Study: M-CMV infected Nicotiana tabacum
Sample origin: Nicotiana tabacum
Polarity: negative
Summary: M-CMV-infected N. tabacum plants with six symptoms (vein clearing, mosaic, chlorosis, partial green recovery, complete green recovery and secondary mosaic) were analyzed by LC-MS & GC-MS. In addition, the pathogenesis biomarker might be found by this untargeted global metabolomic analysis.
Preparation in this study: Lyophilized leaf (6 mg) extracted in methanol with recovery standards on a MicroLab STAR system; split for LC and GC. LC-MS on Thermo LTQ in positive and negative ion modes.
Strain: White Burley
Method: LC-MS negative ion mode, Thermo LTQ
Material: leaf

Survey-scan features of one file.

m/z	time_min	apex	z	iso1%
831.8	4.78	7.7e2	-	-
724.6	4.78	7.7e2	-	-
647.6	4.78	7.3e2	-	-
478.2	4.78	7.3e2	-	-
343.2	4.79	2.3e3	-	-
356.4	4.79	1.7e3	-	-
433.1	4.79	1.0e3	-	-
498.6	4.79	9.7e2	-	-
344.6	4.79	8.9e2	-	-
506.7	4.79	8.7e2	-	-
805.1	4.79	8.3e2	-	-
278.6	4.79	7.7e2	-	-
707.4	4.80	1.6e3	1	60
645.1	4.80	9.2e2	-	-
604.8	4.80	8.9e2	-	-
735.4	4.80	7.4e2	-	-
315.3	4.81	3.5e3	-	-
250.8	4.81	3.3e3	-	-
561.4	4.81	2.1e3	-	-
423.2	4.81	1.9e3	-	-
566.7	4.81	1.3e3	-	-
170.2	4.81	1.1e3	-	-
583.2	4.81	9.0e2	-	-
142.1	4.81	8.4e2	-	-
633.5	4.81	8.2e2	-	-
638.5	4.81	7.4e2	-	-
756.4	4.81	1.8e3	1	35
411.5	4.81	1.1e3	-	-
424.5	4.81	9.2e2	-	-
160.1	4.82	1.6e3	-	-
619.2	4.82	8.3e2	-	-
447.3	4.83	6.3e3	1	26
272.7	4.83	1.5e3	-	-
517.3	4.83	1.2e3	-	-
629.4	4.83	1.0e3	-	-
575.2	4.84	4.8e3	-	-
508.3	4.84	1.1e3	-	-
504.4	4.84	1.1e3	-	-
618.6	4.84	7.5e2	-	-
389.5	4.84	7.4e2	-	-
385.4	4.84	7.2e2	-	-
451.1	4.84	7.2e2	-	-
383.3	4.85	1.7e3	-	-
337.3	4.85	1.4e3	-	-
520.7	4.85	1.2e3	-	-
509.4	4.85	9.6e2	-	-
750.6	4.85	8.3e2	-	-
733.1	4.85	7.4e2	-	-
499.1	4.85	1.9e3	-	-
647.3	4.85	9.4e2	-	-
320.4	4.85	8.7e2	-	-
436.8	4.85	8.6e2	-	-
679.4	4.85	8.2e2	-	-
635.3	4.85	8.0e2	-	-
428.9	4.85	7.5e2	-	-
812.5	4.85	7.4e2	-	-
503.5	4.86	2.6e3	-	-
499.4	4.86	2.0e3	1	39
818.5	4.86	1.6e3	-	-
646.6	4.86	1.0e3	-	-
502.3	4.86	7.7e2	-	-
368.4	4.86	7.5e2	-	-
806.4	4.86	7.4e2	-	-
299.2	4.87	6.1e3	1	26
352.5	4.87	1.3e3	-	-
622.9	4.87	1.3e3	-	-
206.3	4.87	1.0e3	-	-
695.3	4.87	8.9e2	-	-
829.3	4.87	7.6e2	-	-
521.5	4.88	6.0e3	1	34
465.5	4.88	1.5e3	-	-
543.3	4.88	1.2e3	-	-
584.4	4.88	1.2e3	-	-
588.6	4.88	9.1e2	-	-
836.4	4.88	7.9e2	-	-
566.5	4.88	7.6e2	-	-
232.2	4.88	7.4e2	-	-
340.4	4.88	7.3e2	-	-
398.6	4.88	7.1e2	-	-
370.3	4.89	2.1e3	-	-
550.4	4.89	1.8e3	1	45
363.2	4.89	1.5e3	-	-
489.1	4.89	8.8e2	-	-
619.5	4.89	3.3e3	1	34
482.3	4.89	2.4e3	-	-
424.6	4.89	2.3e3	-	-
611.3	4.89	9.4e2	-	-
857.6	4.89	8.1e2	-	-
641.4	4.89	8.0e2	-	-
423.3	4.90	3.4e3	-	-
425.2	4.90	2.6e3	-	-
426.2	4.90	1.4e3	-	-
789.7	4.90	1.2e3	-	-
372.4	4.90	9.2e2	-	-
358.5	4.90	8.3e2	-	-
645.5	4.91	2.3e3	-	-
410.4	4.91	1.8e3	-	-
289.3	4.91	1.1e3	-	-
330.3	4.91	1.1e3	-	-
212.2	4.91	8.5e2	-	-
667.5	4.92	3.1e3	-	-
410.1	4.92	2.5e3	-	-
381.2	4.92	2.4e3	-	-
669.5	4.92	1.0e3	-	-
462.7	4.92	8.5e2	-	-
759.5	4.93	3.6e3	1	61
339.2	4.93	2.5e3	-	-
456.5	4.93	1.7e3	1	47
441.3	4.93	1.1e3	-	-
498.7	4.93	1.1e3	-	-
280.5	4.93	1.1e3	-	-
878.1	4.93	1.0e3	-	-
524.5	4.93	9.7e2	-	-
252.5	4.93	8.7e2	-	-
201.2	4.93	3.0e3	-	-
876.5	4.93	1.2e3	-	-
776.9	4.93	1.1e3	-	-
619.0	4.93	1.1e3	-	-
392.5	4.93	9.4e2	-	-
665.4	4.93	8.8e2	-	-
704.7	4.93	7.7e2	-	-
746.7	4.93	7.6e2	-	-
435.2	4.94	5.8e3	1	18
393.1	4.94	2.9e3	-	-
250.3	4.94	2.2e3	-	-
336.5	4.94	1.4e3	-	-
626.5	4.94	1.3e3	-	-
791.7	4.94	1.1e3	-	-
414.4	4.94	9.1e2	-	-
480.6	4.94	8.8e2	-	-
842.6	4.94	7.7e2	-	-
580.2	4.94	7.2e2	-	-
228.9	4.95	5.5e3	-	-
321.4	4.95	1.5e3	-	-
591.0	4.95	1.2e3	-	-
727.4	4.95	8.3e2	-	-
495.3	4.95	8.2e2	-	-
623.4	4.95	7.2e2	-	-
715.2	4.96	2.8e3	1	66
411.3	4.96	2.4e3	-	-
344.5	4.96	2.2e3	-	-
833.6	4.96	1.5e3	-	-
817.7	4.96	1.1e3	-	-
686.6	4.96	1.0e3	-	-
776.4	4.96	9.4e2	-	-
649.2	4.96	8.5e2	-	-
452.7	4.96	8.2e2	-	-
658.8	4.96	7.4e2	-	-
287.3	4.97	4.8e3	1	31
211.2	4.97	3.7e3	-	-
437.3	4.97	3.5e3	-	-
111.1	4.97	1.8e3	-	-
238.3	4.97	1.5e3	-	-
668.6	4.97	1.3e3	-	-
356.2	4.97	1.2e3	-	-
212.3	4.97	1.1e3	-	-
482.9	4.97	1.0e3	-	-
904.3	4.97	8.3e2	-	-
645.3	4.97	8.2e2	-	-
178.4	4.97	2.6e3	-	-
570.4	4.97	2.2e3	1	39
348.5	4.97	1.2e3	-	-
805.4	4.97	7.7e2	-	-
254.5	4.98	3.8e3	-	-
352.3	4.98	2.1e3	-	-
354.3	4.98	1.5e3	-	-
320.5	4.98	9.9e2	-	-
491.4	4.98	7.5e2	-	-
963.0	4.99	1.4e3	-	-
750.6	4.99	8.9e2	-	-
650.8	4.99	8.7e2	-	-
985.6	5.00	5.4e3	-	-
81.0	5.00	2.7e3	-	-
236.2	5.00	2.5e3	-	-
356.7	5.00	2.0e3	-	-
376.2	5.00	1.2e3	-	-
501.5	5.00	1.2e3	-	-
465.4	5.00	1.1e3	-	-
782.7	5.00	1.1e3	-	-
408.3	5.00	1.0e3	-	-
416.3	5.00	9.8e2	-	-
419.3	5.00	9.0e2	-	-
595.4	5.00	7.6e2	-	-
88.4	5.00	5.2e3	-	-
160.5	5.00	3.3e3	-	-
613.4	5.00	1.8e3	-	-
266.6	5.00	1.6e3	-	-
402.8	5.00	1.2e3	-	-
777.3	5.00	9.2e2	-	-
891.2	5.00	8.7e2	-	-
655.6	5.00	7.5e2	-	-
732.5	5.00	7.1e2	-	-
188.3	5.01	5.4e3	-	-
863.4	5.01	2.2e3	-	-
228.3	5.01	2.1e3	-	-
771.0	5.01	2.1e3	-	-
794.0	5.01	2.0e3	-	-
681.5	5.01	8.6e2	-	-
508.6	5.01	8.6e2	-	-
726.4	5.01	8.4e2	-	-
923.9	5.01	8.4e2	-	-
383.2	5.02	3.8e3	-	-
334.4	5.02	3.8e3	-	-
341.3	5.02	3.6e3	-	-
831.7	5.02	2.2e3	1	74
519.4	5.02	1.8e3	1	41
372.5	5.02	1.4e3	-	-
930.3	5.02	1.3e3	-	-
467.4	5.02	1.3e3	-	-
444.4	5.02	1.2e3	-	-
489.5	5.02	1.0e3	-	-
353.3	5.03	3.0e3	-	-
364.3	5.03	1.3e3	-	-
372.3	5.03	1.2e3	-	-
839.8	5.03	8.9e2	-	-
381.3	5.04	3.2e3	-	-
420.6	5.04	2.0e3	-	-
461.3	5.04	1.3e3	-	-
606.9	5.04	1.2e3	-	-
330.3	5.04	1.2e3	-	-
170.1	5.04	1.0e3	-	-
244.2	5.04	9.1e2	-	-
890.5	5.04	7.9e2	-	-
552.6	5.04	7.8e2	-	-
526.9	5.04	7.5e2	-	-
427.2	5.04	5.7e3	-	-
707.5	5.04	5.0e3	1	27
221.2	5.04	4.1e3	-	-
239.2	5.04	3.1e3	-	-
235.2	5.04	3.0e3	-	-
273.2	5.04	2.2e3	-	-
469.4	5.04	1.6e3	-	-
220.4	5.04	1.3e3	-	-
803.5	5.04	9.0e2	-	-
515.0	5.04	8.7e2	-	-
490.5	5.04	8.4e2	-	-
459.3	5.04	8.2e2	-	-
776.5	5.04	7.4e2	-	-
474.7	5.05	6.2e3	-	-
413.0	5.05	4.4e3	-	-
764.3	5.05	4.0e3	1	12
697.2	5.05	3.9e3	1	56
603.6	5.05	1.9e3	-	-
387.3	5.05	1.9e3	-	-
651.5	5.05	1.8e3	-	-
629.6	5.05	1.8e3	-	-
451.3	5.05	1.7e3	-	-
259.2	5.05	1.1e3	-	-
625.5	5.05	9.3e2	-	-
685.4	5.05	8.0e2	-	-
838.7	5.05	7.8e2	-	-
457.3	5.05	7.8e2	-	-
210.1	5.05	7.4e2	-	-
553.5	5.05	7.2e2	-	-
497.4	5.06	1.4e3	-	-
527.5	5.06	1.3e3	-	-
344.4	5.06	1.2e3	-	-
705.5	5.06	1.2e3	-	-
442.7	5.06	1.0e3	-	-
650.4	5.06	9.0e2	-	-
669.4	5.06	8.0e2	-	-
665.5	5.06	7.7e2	-	-
605.6	5.06	7.6e2	-	-
287.3	5.07	2.8e3	1	27
523.4	5.07	2.8e3	-	-
373.3	5.07	1.8e3	-	-
306.4	5.07	1.2e3	-	-
478.7	5.07	1.2e3	-	-
709.4	5.07	1.2e3	-	-
172.4	5.08	3.3e3	-	-
424.4	5.08	2.5e3	-	-
873.2	5.08	1.4e3	-	-
230.1	5.08	9.5e2	-	-
499.4	5.08	8.9e2	-	-
529.4	5.08	8.4e2	-	-
480.4	5.08	7.9e2	-	-
686.5	5.08	7.4e2	-	-
243.1	5.08	4.3e3	-	-
280.4	5.08	3.8e3	-	-
409.1	5.08	2.6e3	-	-
181.1	5.08	2.3e3	-	-
588.8	5.08	1.9e3	-	-
566.9	5.08	1.8e3	-	-
286.5	5.08	1.4e3	-	-
514.5	5.08	1.2e3	-	-
639.6	5.08	1.1e3	-	-
611.1	5.08	8.1e2	-	-
673.5	5.08	8.0e2	-	-
593.2	5.09	5.3e3	1	37
265.2	5.09	3.7e3	-	-
340.4	5.09	1.9e3	-	-
567.3	5.09	1.8e3	-	-
356.3	5.09	1.7e3	-	-
855.6	5.09	1.6e3	-	-
805.1	5.09	1.5e3	-	-
627.5	5.09	1.4e3	-	-
394.3	5.09	1.2e3	-	-
931.1	5.09	1.2e3	-	-
837.4	5.09	1.0e3	-	-
275.2	5.09	7.8e2	-	-
865.6	5.09	7.3e2	-	-
437.4	5.10	5.7e3	1	27
396.6	5.10	3.8e3	-	-
257.3	5.10	3.5e3	1	20
791.5	5.10	3.3e3	-	-
88.2	5.10	2.9e3	-	-
481.4	5.10	1.9e3	-	-
485.4	5.10	1.8e3	-	-
628.5	5.10	1.5e3	-	-
390.2	5.10	1.4e3	-	-
883.2	5.10	1.2e3	-	-
502.5	5.10	1.2e3	-	-
918.4	5.10	1.1e3	-	-
757.5	5.10	9.5e2	-	-
876.4	5.10	8.4e2	-	-
902.6	5.10	7.7e2	-	-
545.4	5.11	3.3e3	1	37
817.6	5.11	2.9e3	-	-
903.4	5.11	1.9e3	1	76
354.6	5.11	1.9e3	-	-
593.7	5.11	1.5e3	-	-
713.2	5.11	1.2e3	-	-
86.2	5.11	1.1e3	-	-
581.4	5.11	1.1e3	-	-
648.6	5.11	9.7e2	-	-
462.2	5.11	8.9e2	-	-
623.4	5.11	8.8e2	-	-
477.5	5.11	8.7e2	-	-
512.6	5.11	8.1e2	-	-
715.5	5.11	7.8e2	-	-
455.3	5.11	7.6e2	-	-
742.7	5.11	7.6e2	-	-
944.0	5.11	7.6e2	-	-
737.4	5.11	7.5e2	-	-
364.6	5.12	3.5e3	-	-
426.3	5.12	2.5e3	-	-
868.1	5.12	2.5e3	-	-
349.3	5.12	2.5e3	-	-
856.4	5.12	1.9e3	-	-
622.2	5.12	1.0e3	-	-
440.5	5.12	3.2e3	-	-
501.3	5.12	2.4e3	-	-
352.4	5.12	1.8e3	-	-
583.5	5.12	1.3e3	-	-
661.5	5.12	1.1e3	-	-
498.7	5.12	1.0e3	-	-
929.4	5.12	8.9e2	-	-
606.2	5.12	8.6e2	-	-
641.8	5.12	7.3e2	-	-
106.1	5.13	3.5e3	-	-
793.6	5.13	2.2e3	-	-
428.3	5.13	1.9e3	-	-
376.3	5.13	1.6e3	-	-
521.5	5.13	1.5e3	-	-
495.4	5.13	1.1e3	-	-
142.2	5.13	8.8e2	-	-
322.3	5.14	5.0e3	-	-
377.3	5.14	3.6e3	-	-
808.4	5.14	3.2e3	1	42
330.6	5.14	3.1e3	-	-
585.1	5.14	3.1e3	-	-
237.3	5.14	2.3e3	-	-
866.3	5.14	2.3e3	1	75
777.3	5.14	1.8e3	-	-
854.3	5.14	1.2e3	-	-
885.1	5.14	1.2e3	-	-
889.7	5.14	1.2e3	-	-
508.5	5.14	1.0e3	-	-
649.4	5.14	9.6e2	-	-
578.6	5.14	8.7e2	-	-
531.5	5.14	8.7e2	-	-
715.0	5.14	8.2e2	-	-
274.4	5.14	8.0e2	-	-
206.3	5.15	3.6e3	-	-
221.2	5.15	1.8e3	-	-
358.3	5.15	1.4e3	-	-
204.3	5.15	7.9e2	-	-
700.3	5.15	4.3e3	1	25
288.4	5.15	3.6e3	-	-
443.4	5.15	2.2e3	-	-
524.8	5.15	1.8e3	-	-
591.3	5.15	1.2e3	-	-
96.2	5.15	1.2e3	-	-
420.3	5.15	8.2e2	-	-
436.6	5.15	7.7e2	-	-
176.2	5.15	7.5e2	-	-
544.6	5.15	7.5e2	-	-
378.2	5.16	5.5e3	-	-
421.4	5.16	4.1e3	1	22
351.3	5.16	4.0e3	-	-
550.9	5.16	3.2e3	-	-
342.4	5.16	2.0e3	-	-
886.0	5.16	1.5e3	-	-
424.8	5.16	1.3e3	-	-
669.8	5.16	1.3e3	-	-
644.4	5.16	1.1e3	-	-
435.4	5.16	1.0e3	-	-
926.5	5.16	9.6e2	-	-
463.4	5.16	9.5e2	-	-
539.4	5.16	9.3e2	-	-
